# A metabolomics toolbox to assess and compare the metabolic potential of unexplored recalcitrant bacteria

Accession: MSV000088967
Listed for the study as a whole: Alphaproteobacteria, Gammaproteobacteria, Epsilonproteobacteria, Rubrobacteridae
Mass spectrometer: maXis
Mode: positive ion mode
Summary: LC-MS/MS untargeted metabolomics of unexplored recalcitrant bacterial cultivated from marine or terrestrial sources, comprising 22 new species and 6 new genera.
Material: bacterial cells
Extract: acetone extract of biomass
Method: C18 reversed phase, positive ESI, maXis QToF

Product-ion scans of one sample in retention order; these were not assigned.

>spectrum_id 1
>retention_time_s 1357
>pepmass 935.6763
m/z;intensité
226.9512;9
639.4427;6
711.4604;10
712.4653;6
864.6050;6
865.6105;13
933.6556;43
935.6764;1000

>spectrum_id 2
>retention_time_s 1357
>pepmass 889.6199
m/z;intensité
90.9769;8
226.9511;9
551.3016;9
667.4371;7
889.6216;1000

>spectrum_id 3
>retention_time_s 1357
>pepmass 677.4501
m/z;intensité
611.4130;10
677.4515;1000

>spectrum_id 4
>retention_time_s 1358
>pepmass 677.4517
m/z;intensité
226.9516;6
611.4109;5
642.4298;6
643.4376;7
677.4512;1000

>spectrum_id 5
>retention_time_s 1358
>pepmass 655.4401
m/z;intensité
309.2797;5
621.4244;14
621.9273;8
655.4379;1000

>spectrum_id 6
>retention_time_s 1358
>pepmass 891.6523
m/z;intensité
90.9768;8
226.9517;17
362.9265;8
551.3014;9
677.9543;9
889.6209;456
891.6505;1000

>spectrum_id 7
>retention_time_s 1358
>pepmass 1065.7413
m/z;intensité
226.9516;6
489.2664;7
561.2876;6
771.5206;39
772.5242;16
783.4853;16
784.4886;7
785.4967;10
843.5426;38
844.5450;13
855.5046;6
857.5537;11
1062.7739;7
1063.2783;14
1063.7169;5
1063.7758;15
1065.7404;1000

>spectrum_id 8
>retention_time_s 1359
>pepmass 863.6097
m/z;intensité
226.9510;9
551.3002;9
863.6042;1000

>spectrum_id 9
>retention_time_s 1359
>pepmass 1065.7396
m/z;intensité
226.9523;6
309.2793;6
489.2664;8
561.2899;6
771.5206;42
772.5242;17
783.4822;20
784.4890;7
785.4994;11
843.5439;37
844.5467;18
845.5463;5
855.5038;5
857.5217;6
857.5559;11
858.5654;5
1063.2821;12
1063.7228;5
1063.7782;15
1065.7404;1000

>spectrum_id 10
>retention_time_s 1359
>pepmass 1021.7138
m/z;intensité
727.4965;17
728.4982;6
739.4572;9
741.4762;5
799.5168;23
800.5186;9
813.5328;7
953.6738;13
954.6752;6
1021.7143;1000

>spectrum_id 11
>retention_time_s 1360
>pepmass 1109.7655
m/z;intensité
90.9767;7
226.9505;5
309.2780;6
533.2908;9
771.5170;5
815.5469;60
816.5520;27
827.5095;31
828.5135;12
829.5250;18
830.5320;9
887.5683;44
888.5704;20
889.5696;6
899.5308;6
901.5862;9
902.5804;5
915.5942;5
929.6117;6
1109.7649;1000

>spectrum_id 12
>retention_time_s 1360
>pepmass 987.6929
m/z;intensité
226.9509;6
705.4373;10
815.5439;7
987.6927;1000

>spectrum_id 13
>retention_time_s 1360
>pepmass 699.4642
m/z;intensité
90.9767;9
226.9521;15
632.4168;9
632.9221;8
633.4230;11
665.4518;12
666.4579;7
699.4645;1000

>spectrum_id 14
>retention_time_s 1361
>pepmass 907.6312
m/z;intensité
90.9767;8
226.9518;7
430.9124;5
595.3289;16
907.6321;1000

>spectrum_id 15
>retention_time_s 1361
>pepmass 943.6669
m/z;intensité
226.9514;7
661.4113;9
733.4304;5
771.5171;6
943.6678;1000

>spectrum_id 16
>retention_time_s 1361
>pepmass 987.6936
m/z;intensité
226.9516;6
705.4401;7
777.4594;8
987.6937;1000

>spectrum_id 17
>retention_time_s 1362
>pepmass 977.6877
m/z;intensité
90.9766;8
226.9519;7
309.2778;6
683.4689;14
755.4911;21
756.4939;10
907.6317;116
908.6353;74
909.6379;27
910.6387;8
975.6654;5
977.6880;1000

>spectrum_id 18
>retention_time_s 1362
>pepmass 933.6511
m/z;intensité
226.9512;7
595.3314;9
596.3318;5
639.4449;5
667.3494;5
711.4648;9
933.6530;1000

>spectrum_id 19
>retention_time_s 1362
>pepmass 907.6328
m/z;intensité
226.9514;9
362.9278;7
595.3282;15
907.6315;1000

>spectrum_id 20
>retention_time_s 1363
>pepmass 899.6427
m/z;intensité
339.3273;15
617.3843;6
689.4079;6
899.6418;1000

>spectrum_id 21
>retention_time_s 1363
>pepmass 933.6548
m/z;intensité
226.9523;7
595.3279;12
711.4618;8
933.6536;1000

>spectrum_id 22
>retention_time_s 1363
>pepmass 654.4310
m/z;intensité
309.2802;7
654.4308;1000

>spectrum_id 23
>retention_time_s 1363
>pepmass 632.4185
m/z;intensité
90.9765;42
226.9516;124
294.9402;13
362.9262;35
430.9142;10
632.4171;1000

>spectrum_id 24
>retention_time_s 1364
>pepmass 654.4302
m/z;intensité
309.2789;7
584.3856;6
654.4308;1000

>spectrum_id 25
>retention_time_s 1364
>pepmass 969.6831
m/z;intensité
90.9768;7
226.9523;10
362.9258;8
689.4429;10
899.6431;9
967.6449;13
967.6984;16
969.6833;1000

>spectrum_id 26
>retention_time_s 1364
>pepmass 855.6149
m/z;intensité
90.9766;10
226.9516;16
721.9769;8
855.6157;1000

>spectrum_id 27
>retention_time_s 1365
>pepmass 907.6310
m/z;intensité
90.9765;20
158.9643;7
226.9520;20
362.9271;16
430.9134;14
595.3271;11
905.1609;6
905.6157;7
907.6320;1000

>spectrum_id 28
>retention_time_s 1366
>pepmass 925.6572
m/z;intensité
90.9766;25
226.9516;15
923.6079;62
925.6572;1000

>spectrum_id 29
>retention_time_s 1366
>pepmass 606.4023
m/z;intensité
90.9769;13
129.9877;16
226.9511;23
265.9631;62
606.4017;1000

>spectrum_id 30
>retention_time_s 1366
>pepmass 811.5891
m/z;intensité
90.9767;15
226.9514;24
265.9623;14
362.9250;8
676.4438;12
676.9460;15
677.4484;15
677.9529;9
743.4899;25
743.9929;20
744.4943;10
809.5272;8
811.5884;1000

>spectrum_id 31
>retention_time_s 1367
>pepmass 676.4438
m/z;intensité
90.9771;10
226.9516;8
265.9623;18
610.4040;10
610.9069;13
611.4120;8
676.4434;1000

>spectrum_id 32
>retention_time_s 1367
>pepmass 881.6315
m/z;intensité
90.9769;18
226.9521;31
879.5952;11
881.6300;1000

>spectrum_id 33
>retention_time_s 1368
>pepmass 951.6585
m/z;intensité
90.9765;8
226.9498;7
639.3550;15
640.3564;5
881.6307;5
949.6340;13
949.7168;10
951.6586;1000

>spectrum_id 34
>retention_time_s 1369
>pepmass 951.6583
m/z;intensité
90.9767;5
226.9523;6
362.9257;5
639.3542;19
640.3582;5
949.6367;7
949.7177;7
951.6583;1000

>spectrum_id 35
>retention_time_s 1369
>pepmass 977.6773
m/z;intensité
90.9762;9
226.9515;9
430.9149;6
639.3534;11
683.4714;6
975.6707;6
977.6829;1000

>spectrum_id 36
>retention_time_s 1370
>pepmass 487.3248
m/z;intensité
485.3828;14
487.3237;1000

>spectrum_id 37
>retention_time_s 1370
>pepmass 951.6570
m/z;intensité
90.9769;5
639.3558;19
949.6378;7
949.7133;9
951.6582;1000

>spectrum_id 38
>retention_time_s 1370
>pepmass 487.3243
m/z;intensité
485.3818;13
487.3237;1000

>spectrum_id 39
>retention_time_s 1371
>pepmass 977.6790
m/z;intensité
90.9764;10
158.9657;6
226.9517;11
362.9255;6
430.9139;10
639.3553;10
683.4669;6
755.4913;5
977.6826;1000

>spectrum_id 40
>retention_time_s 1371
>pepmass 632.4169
m/z;intensité
90.9767;38
158.9644;8
226.9520;92
294.9391;9
362.9265;22
430.9150;7
630.3765;10
630.4980;10
630.9147;7
632.4177;1000
